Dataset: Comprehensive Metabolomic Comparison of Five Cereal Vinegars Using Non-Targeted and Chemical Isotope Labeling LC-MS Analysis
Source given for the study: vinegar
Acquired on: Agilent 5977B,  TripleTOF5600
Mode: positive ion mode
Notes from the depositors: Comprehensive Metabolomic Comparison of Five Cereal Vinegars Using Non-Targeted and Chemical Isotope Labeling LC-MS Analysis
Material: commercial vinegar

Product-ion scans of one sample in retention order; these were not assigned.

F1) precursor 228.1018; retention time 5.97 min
    53.0423[17]
    81.0350[100]
    95.0533[4]
    210.0692[7]

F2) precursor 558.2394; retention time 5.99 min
    84.0439[4]
    86.0985[9]
    102.0567[41]
    116.0762[9]
    130.0522[26]
    130.0574[6]
    148.0558[7]
    148.0609[17]
    159.0784[22]
    159.1130[21]
    170.0439[44]
    187.0697[100]
    197.1288[8]
    197.1427[11]
    225.0908[12]
    225.1353[12]
    241.0784[17]
    241.0906[8]
    244.0973[21]
    245.1364[8]
    259.0762[13]
    259.0978[44]
    281.0676[14]
    298.0855[23]
    298.1130[14]
    299.0939[19]
    316.1043[24]
    334.1158[37]
    341.0624[10]
    383.1778[21]
    411.1823[94]
    411.2011[17]
    415.1750[22]
    558.2368[93]

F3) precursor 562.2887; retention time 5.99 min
    86.0984[36]
    116.0724[29]
    120.0775[10]
    132.0957[12]
    132.1089[26]
    136.0739[14]
    143.1177[18]
    159.1089[13]
    159.1225[11]
    187.1047[64]
    189.1215[4]
    205.1155[45]
    226.1242[9]
    244.0930[40]
    244.1255[19]
    245.1008[38]
    245.1134[71]
    245.1817[14]
    254.1572[58]
    263.1327[100]
    263.1493[37]
    282.1468[38]
    300.1550[84]
    318.1863[38]
    340.1885[6]
    544.1583[7]
    544.2018[28]

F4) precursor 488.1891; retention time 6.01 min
    96.0464[5]
    103.0566[4]
    108.0451[8]
    122.0942[5]
    131.0516[5]
    150.0935[11]
    158.0930[4]
    213.1124[4]
    244.0967[57]
    245.0975[24]
    245.1263[100]
    296.0800[2]
    488.1869[5]

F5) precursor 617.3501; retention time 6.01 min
    72.0823[4]
    86.0929[5]
    132.0951[6]
    159.1092[53]
    173.1284[4]
    187.0971[7]
    187.1081[44]
    201.1255[25]
    244.0899[13]
    244.1057[5]
    245.1025[21]
    258.0993[11]
    301.1741[9]
    318.2012[100]
    373.1805[29]
    417.1761[7]
    470.2260[11]
    617.3508[21]

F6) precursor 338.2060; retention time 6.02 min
    70.0660[87]
    98.0629[23]
    121.0761[3]
    126.0535[16]
    134.0563[7]
    136.0756[18]
    144.1005[99]
    167.1106[5]
    181.0658[15]
    218.0903[8]
    227.0761[11]
    239.1132[9]
    241.1538[100]
    278.1416[7]
    292.1206[5]

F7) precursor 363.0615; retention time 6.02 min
    70.0664[8]
    72.0781[6]
    72.9397[3]
    84.0480[8]
    91.0545[5]
    116.0719[3]
    126.0935[8]
    128.0195[2]
    136.0819[5]
    154.0849[28]
    158.0946[3]
    162.9847[15]
    168.0551[4]
    170.0561[7]
    174.9793[5]
    179.0802[3]
    206.0836[4]
    208.0728[6]
    211.0146[13]
    243.1377[5]
    246.0080[11]
    248.1442[3]
    257.1707[6]
    263.0966[5]
    274.0005[5]
    274.0531[3]
    315.0437[7]
    317.0578[100]
    319.0719[4]
    345.1057[17]
    345.1649[7]
    363.0595[13]

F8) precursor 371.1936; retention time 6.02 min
    73.0500[32]
    84.0464[31]
    86.0978[12]
    101.0607[3]
    116.0686[3]
    116.0759[3]
    129.0649[27]
    132.1021[11]
    147.0741[4]
    149.0460[5]
    167.0832[9]
    178.9655[4]
    179.0011[3]
    190.9969[4]
    195.0775[5]
    197.1256[13]
    205.0229[4]
    206.0482[3]
    207.0356[8]
    212.1011[7]
    222.9364[10]
    240.1010[18]
    242.1424[3]
    243.1342[14]
    248.9898[15]
    250.9669[52]
    265.0231[13]
    266.1488[5]
    266.9992[100]
    268.9798[6]
    281.0500[23]
    308.1688[4]
    353.1369[6]
    353.1803[3]
    355.0724[41]
    371.1954[3]

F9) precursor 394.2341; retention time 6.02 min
    55.0561[2]
    69.0735[8]
    72.0827[26]
    86.0978[76]
    120.0795[3]
    123.0488[3]
    136.0745[11]
    165.0549[10]
    178.0825[4]
    182.0798[22]
    183.0939[3]
    183.1073[2]
    185.1642[100]
    186.0968[2]
    213.1601[41]
    281.1480[17]
    304.0742[2]
    317.0443[4]
    317.0609[3]
    353.0230[4]

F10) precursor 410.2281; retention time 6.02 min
    56.0519[1]
    69.0733[4]
    72.0822[3]
    86.0983[12]
    91.0580[6]
    96.0441[7]
    110.0710[10]
    114.0902[1]
    116.0689[1]
    124.0438[1]
    127.0338[1]
    136.0710[5]
    144.0979[10]
    149.0230[8]
    156.0835[9]
    166.0550[5]
    172.0347[5]
    182.0870[1]
    182.1565[15]
    184.1141[5]
    199.1095[1]
    201.1149[3]
    229.1223[3]
    231.0350[2]
    235.1189[3]
    245.1366[6]
    247.1437[5]
    277.1786[7]
    277.1986[14]
    280.0914[5]
    313.1414[11]
    364.0915[6]
    364.1130[2]
    392.2054[26]
    410.2341[100]

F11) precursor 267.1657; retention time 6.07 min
    55.0615[2]
    56.9666[7]
    70.0721[3]
    77.0413[14]
    121.0768[28]
    143.0665[4]
    154.0830[12]
    159.0845[8]
    164.0750[31]
    177.0016[13]
    204.1134[7]
    267.1696[100]

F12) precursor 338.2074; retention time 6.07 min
    70.0677[63]
    71.0679[2]
    98.0619[17]
    121.0807[4]
    126.0558[10]
    144.1021[62]
    153.0664[3]
    167.1209[13]
    195.1057[7]
    195.1230[4]
    207.1090[2]
    239.0974[9]
    241.1527[100]
    248.1420[5]
    290.1353[4]
    290.1445[11]
    338.2103[43]

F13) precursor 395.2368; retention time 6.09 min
    56.0598[10]
    69.0740[7]
    70.0726[4]
    72.0826[29]
    73.0832[10]
    73.0894[8]
    86.0972[100]
    87.1024[40]
    123.0467[3]
    126.0557[4]
    136.0677[17]
    136.0799[11]
    137.0797[30]
    147.0435[4]
    165.0520[8]
    166.0579[17]
    170.0439[5]
    182.0820[23]
    183.0823[20]
    185.1633[87]
    186.1687[85]
    213.1594[43]
    214.1637[33]
    264.0712[8]
    281.1414[16]
    282.1509[22]
    301.1082[4]
    377.1357[5]

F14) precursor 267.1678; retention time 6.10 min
    68.0547[9]
    72.0809[6]
    115.0000[16]
    132.0531[26]
    134.0626[17]
    135.0898[26]
    137.1109[17]
    148.1227[18]
    149.0534[9]
    149.0643[7]
    153.0583[18]
    154.0814[37]
    176.0709[10]
    177.1428[5]
    196.0961[21]
    221.0858[33]
    267.1705[100]

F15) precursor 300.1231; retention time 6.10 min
    70.0681[21]
    71.0672[9]
    84.0461[24]
    86.0982[22]
    91.0580[10]
    115.0523[14]
    130.0670[23]
    131.0494[12]
    131.0680[10]
    144.1028[25]
    146.0618[18]
    152.0643[16]
    159.0621[34]
    162.0554[19]
    163.0636[19]
    165.0733[49]
    167.0869[28]
    168.0594[14]
    173.0670[11]
    176.0859[11]
    182.0556[12]
    182.0864[23]
    190.0785[27]
    191.0847[98]
    192.0791[9]
    201.0670[9]
    210.0908[13]
    218.0681[10]
    219.0755[42]
    219.0895[10]
    228.1074[10]
    237.0952[100]
    254.1202[62]
    282.1248[36]
    284.0529[18]
    300.1202[52]

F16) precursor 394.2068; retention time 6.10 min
    55.0584[4]
    56.0534[3]
    69.0722[6]
    72.0825[35]
    86.0977[91]
    91.0551[2]
    119.0491[3]
    120.0843[4]
    123.0440[5]
    136.0775[13]
    165.0553[9]
    182.0806[15]
    185.1651[100]
    213.1590[42]
    235.1474[3]
    281.0860[7]
    281.1525[22]
    394.2086[5]

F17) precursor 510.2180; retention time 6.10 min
    86.1008[5]
    111.0430[2]
    138.0296[5]
    142.0552[7]
    147.0671[4]
    153.0528[32]
    153.0601[5]
    154.0575[20]
    185.0788[100]
    185.1042[8]
    198.0939[11]
    230.1250[12]
    245.1960[22]
    247.0691[6]
    263.1490[10]
    266.1290[10]
    277.1031[13]
    492.1984[4]

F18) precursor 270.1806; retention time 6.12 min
    53.0420[8]
    56.9664[8]
    70.0672[88]
    79.0536[19]
    83.0562[5]
    84.0851[19]
    86.0970[27]
    108.0418[5]
    112.0745[100]
    136.0793[6]
    138.0513[12]
    140.0652[34]
    140.0742[59]
    141.0672[13]
    141.1010[25]
    148.0753[10]
    149.1061[19]
    150.0658[6]
    156.0745[33]
    166.0867[20]
    168.0065[27]
    178.0532[7]
    182.0831[21]
    210.1042[80]
    224.0626[12]
    225.1518[71]
    225.1681[16]
    228.1299[32]
    242.1840[66]
    252.1326[25]
    252.1427[25]

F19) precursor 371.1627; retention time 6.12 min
    56.0537[5]
    73.0490[18]
    84.0462[100]
    86.0984[32]
    101.0721[4]
    116.0725[2]
    129.0660[66]
    132.1016[24]
    133.0128[3]
    141.0673[3]
    147.0666[3]
    149.0509[3]
    167.0800[16]
    178.9584[3]
    191.0009[4]
    195.0760[25]
    197.1272[31]
    206.9976[3]
    212.1014[36]
    222.0979[3]
    222.9354[6]
    223.0718[13]
    225.1230[3]
    229.1510[3]
    240.0970[57]
    242.1500[6]
    243.1337[45]
    248.9924[13]
    250.9675[25]
    266.9987[53]
    281.0471[14]
    308.1600[16]
    336.1493[2]
    339.0424[3]
    354.1675[14]
    355.0761[16]

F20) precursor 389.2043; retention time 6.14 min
    70.0672[35]
    72.0845[27]
    74.0617[26]
    84.0495[35]
    86.0967[65]
    87.0572[24]
    97.9907[13]
    126.0527[29]
    130.0778[24]
    162.0609[16]
    175.0696[17]
    181.0752[57]
    187.1108[23]
    199.0859[18]
    206.9859[18]
    207.0311[52]
    211.0984[25]
    212.0858[12]
    223.0606[19]
    223.0785[25]
    240.0959[75]
    243.0901[26]
    246.1528[20]
    249.9971[27]
    251.0693[13]
    251.9628[20]
    267.0069[45]
    267.9962[100]
    268.0071[17]
    282.0502[21]
    343.1329[31]
    354.1599[32]
    356.0661[24]
    371.1154[24]
    371.1794[16]
    389.2007[38]

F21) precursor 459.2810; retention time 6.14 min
    55.0583[3]
    72.0823[26]
    84.0474[8]
    86.0939[11]
    86.1004[59]
    148.0524[20]
    148.0632[30]
    158.0793[16]
    166.0875[21]
    171.1439[43]
    175.1191[22]
    181.0599[6]
    185.1623[42]
    199.1460[79]
    209.0937[30]
    213.1629[24]
    229.1577[9]
    243.1430[13]
    245.1766[19]
    247.1268[84]
    249.0485[39]
    261.1417[100]
    263.1456[27]
    296.0932[7]
    312.2425[33]
    325.0881[22]
    344.1755[23]
    367.1243[24]
    425.1505[26]
    441.1278[26]

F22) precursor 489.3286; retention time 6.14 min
    69.0708[4]
    70.0663[4]
    72.0853[3]
    86.0968[46]
    132.0988[3]
    136.0699[2]
    144.1023[2]
    185.0726[2]
    199.1867[11]
    213.1241[20]
    227.1688[3]
    245.1518[3]
    245.1855[100]
    342.1669[7]
    471.2069[4]

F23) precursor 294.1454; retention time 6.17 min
    70.0018[4]
    70.0674[6]
    81.0358[5]
    84.0465[4]
    84.0818[5]
    86.0989[2]
    95.0521[5]
    117.0676[5]
    118.0629[4]
    126.0946[7]
    134.0965[55]
    143.0440[7]
    148.0842[4]
    149.0656[13]
    161.1013[9]
    166.0631[5]
    169.0490[6]
    169.0948[3]
    172.0951[6]
    190.1199[17]
    191.0274[3]
    199.1043[19]
    208.1313[5]
    235.1036[7]
    236.1456[4]
    248.1041[4]
    249.0731[6]
    250.1311[4]
    266.1495[100]
    276.1221[8]

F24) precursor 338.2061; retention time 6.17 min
    55.9351[2]
    70.0670[81]
    70.9823[2]
    86.1029[9]
    98.0611[20]
    116.0672[3]
    120.0835[6]
    126.0545[26]
    135.0474[3]
    141.0851[5]
    144.1022[94]
    150.0563[5]
    164.0695[2]
    167.1129[4]
    167.1250[4]
    174.1112[4]
    184.0805[8]
    195.1091[9]
    200.0705[4]
    231.1046[6]
    241.1544[100]
    320.1353[5]

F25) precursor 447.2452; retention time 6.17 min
    60.0469[14]
    69.0713[13]
    86.0969[51]
    87.0529[3]
    138.0489[27]
    143.0740[17]
    149.0268[4]
    154.0719[4]
    154.0851[9]
    156.0780[22]
    173.1270[91]
    177.0612[24]
    185.1026[29]
    192.0939[20]
    196.0861[15]
    201.1239[43]
    207.0338[10]
    247.1219[22]
    247.1409[8]
    343.0173[26]
    350.2052[100]
    373.1493[7]
    411.1245[51]
    429.1430[18]
    429.1831[15]

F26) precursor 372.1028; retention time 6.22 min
    73.0485[27]
    74.0467[7]
    74.0543[5]
    84.0447[4]
    86.0946[5]
    131.0501[4]
    133.0636[6]
    143.0737[7]
    147.0618[4]
    154.0761[10]
    162.0611[9]
    163.0874[5]
    174.1101[5]
    178.0869[8]
    178.9688[5]
    179.0815[16]
    192.0047[4]
    202.0804[9]
    206.0164[4]
    208.0206[4]
    211.1404[4]
    223.1080[5]
    225.1208[12]
    249.9970[6]
    250.9678[36]
    251.9687[44]
    265.0273[4]
    266.0024[4]
    266.0364[6]
    266.9858[12]
    266.9999[24]
    267.9995[100]
    282.0531[12]
    354.1236[7]
    354.1405[17]
    356.0696[47]

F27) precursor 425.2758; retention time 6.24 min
    70.0666[22]
    86.0950[7]
    116.0703[9]
    116.0770[2]
    127.0932[2]
    185.1649[9]
    213.1199[100]
    244.0945[3]
    260.1050[6]
    312.1444[7]
    353.1474[5]
    363.1292[4]
    407.1081[14]
    407.1629[16]

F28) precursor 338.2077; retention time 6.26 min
    68.0541[2]
    70.0670[47]
    75.0286[6]
    98.0561[6]
    98.0641[16]
    126.0532[7]
    144.1028[41]
    161.0670[5]
    164.0675[6]
    167.1139[5]
    173.0373[6]
    191.1140[5]
    195.1099[13]
    204.0634[3]
    221.1162[7]
    226.1273[11]
    236.1054[6]
    241.1565[100]
    249.1142[4]
    250.1247[6]
    274.0633[6]
    274.1089[4]
    276.1619[4]
    292.1300[25]
    294.1391[20]
    320.1313[9]
    320.1692[9]

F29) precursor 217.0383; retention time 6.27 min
    55.0586[29]
    56.9674[54]
    57.0769[13]
    71.9540[11]
    72.9353[33]
    77.0328[8]
    77.0384[19]
    79.0495[8]
    83.0475[20]
    84.9603[100]
    116.0607[21]
    144.0782[57]
    147.0870[11]
    155.0577[16]
    155.0744[27]
    159.0103[16]
    161.0697[22]
    169.0844[34]
    170.0594[51]
    171.0593[17]
    173.0855[11]
    189.1204[12]
    199.0863[24]

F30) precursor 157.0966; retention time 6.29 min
    55.0195[28]
    55.0587[56]
    72.0790[32]
    78.0434[100]
    83.0476[69]

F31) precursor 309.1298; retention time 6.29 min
    70.0736[4]
    85.0270[5]
    86.9764[3]
    89.0379[11]
    98.9752[3]
    105.0662[4]
    106.0471[3]
    112.9954[5]
    117.0345[29]
    120.0842[10]
    129.0208[8]
    131.0033[54]
    131.0461[10]
    141.0428[7]
    145.0281[43]
    147.0388[4]
    149.0608[10]
    151.0319[4]
    157.0500[7]
    159.0394[20]
    177.0039[3]
    177.0141[10]
    177.0530[100]
    195.0581[12]
    195.1153[6]
    217.0638[8]
    229.1242[3]
    235.0744[5]
    245.1032[25]
    263.0499[19]
    263.0747[3]
    263.1050[5]
    263.1198[15]
    263.1342[10]
    289.1191[5]
    291.1311[5]

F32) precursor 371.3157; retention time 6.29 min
    73.0490[25]
    86.0971[6]
    91.0526[2]
    111.0437[3]
    115.0525[7]
    115.0903[3]
    116.0693[4]
    129.0535[5]
    132.0793[4]
    133.0114[4]
    133.0648[8]
    143.0488[13]
    144.0995[3]
    147.0639[3]
    149.0444[7]
    160.0733[4]
    161.0581[61]
    163.0658[4]
    176.0704[15]
    178.0858[100]
    178.9641[7]
    179.0019[3]
    190.9986[4]
    206.9963[5]
    211.1448[3]
    222.9371[9]
    229.1538[3]
    248.9794[6]
    248.9942[7]
    250.9688[41]
    265.0222[10]
    266.9987[94]
    268.9788[4]
    281.0454[7]
    281.0590[5]
    355.0725[23]

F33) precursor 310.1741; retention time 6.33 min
    81.0757[6]
    103.0576[7]
    118.0363[12]
    120.0716[10]
    135.0423[8]
    145.0208[3]
    145.0322[8]
    146.0329[16]
    148.0849[6]
    162.0941[12]
    176.0447[6]
    177.0508[9]
    178.0545[52]
    178.1036[14]
    184.9497[6]
    190.0898[9]
    197.0863[100]
    201.0666[6]
    209.0825[10]
    246.1085[4]
    264.0713[15]
    264.1447[48]
    292.1023[4]
    292.1695[17]

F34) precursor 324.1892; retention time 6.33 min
    70.0666[3]
    71.0838[6]
    72.9358[4]
    112.0393[4]
    132.0716[8]
    154.0770[2]
    163.0829[2]
    177.0601[7]
    193.0943[10]
    195.0843[9]
    195.1089[7]
    211.1019[100]
    232.0408[10]
    279.0939[19]
    306.1298[6]
    306.1730[9]

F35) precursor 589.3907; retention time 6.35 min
    72.0842[9]
    114.0576[6]
    129.1025[19]
    132.1025[15]
    143.1182[62]
    157.0972[20]
    171.1123[100]
    210.0295[8]
    214.1203[11]
    231.1710[8]
    246.1528[12]
    253.0871[4]
    288.1956[29]
    302.2086[47]
    302.2226[14]
    473.2159[11]
    571.2690[6]

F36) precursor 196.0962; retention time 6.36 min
    52.0193[3]
    53.0423[4]
    55.0603[4]
    67.9392[6]
    68.0550[2]
    78.0339[34]
    80.0509[28]
    94.0659[3]
    106.0310[5]
    112.0356[6]
    122.0225[3]
    124.0378[100]
    136.0758[3]
    140.0552[4]
    167.0747[10]

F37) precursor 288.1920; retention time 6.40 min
    55.0572[14]
    70.0684[2]
    72.0830[93]
    86.0975[20]
    92.0594[5]
    111.0511[3]
    129.0728[3]
    129.1020[100]
    132.1006[7]
    157.0552[3]
    157.0915[4]
    172.0381[4]
    174.0784[3]
    242.1214[4]

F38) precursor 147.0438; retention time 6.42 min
    50.0225[2]
    51.0279[12]
    53.0104[2]
    55.9369[8]
    55.9471[3]
    56.9672[4]
    62.0139[7]
    64.9782[5]
    65.0392[100]
    71.9326[4]
    72.9351[5]
    75.0218[10]
    78.0464[4]
    87.9226[3]
    89.0338[6]
    91.0525[91]
    101.0377[2]
    119.0426[12]
    119.0488[4]
    131.0608[10]
    132.0658[4]

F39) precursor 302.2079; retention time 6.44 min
    55.0571[11]
    72.0827[83]
    86.0981[100]
    114.0916[8]
    116.0716[5]
    132.1009[6]
    143.1177[79]
    144.0423[2]
    153.9966[3]
    154.9934[4]
    157.1321[79]
    171.1127[16]
    185.1272[11]
    185.1671[2]
    195.0704[2]
    203.1400[6]
    231.1678[16]
    284.1242[10]
    285.1486[6]

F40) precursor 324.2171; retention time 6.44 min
    55.9355[10]
    70.0748[6]
    84.0810[6]
    130.0769[4]
    131.0501[15]
    143.1227[16]
    144.0782[8]
    144.0977[12]
    149.0275[8]
    150.0587[4]
    179.0765[13]
    190.1203[14]
    204.0059[14]
    210.1224[5]
    211.0667[22]
    211.0901[24]
    211.1056[34]
    225.1216[100]
    244.1143[21]
    260.1243[5]
    278.1000[22]
    282.1508[22]
    288.0952[6]
    306.1870[17]
    324.2159[18]
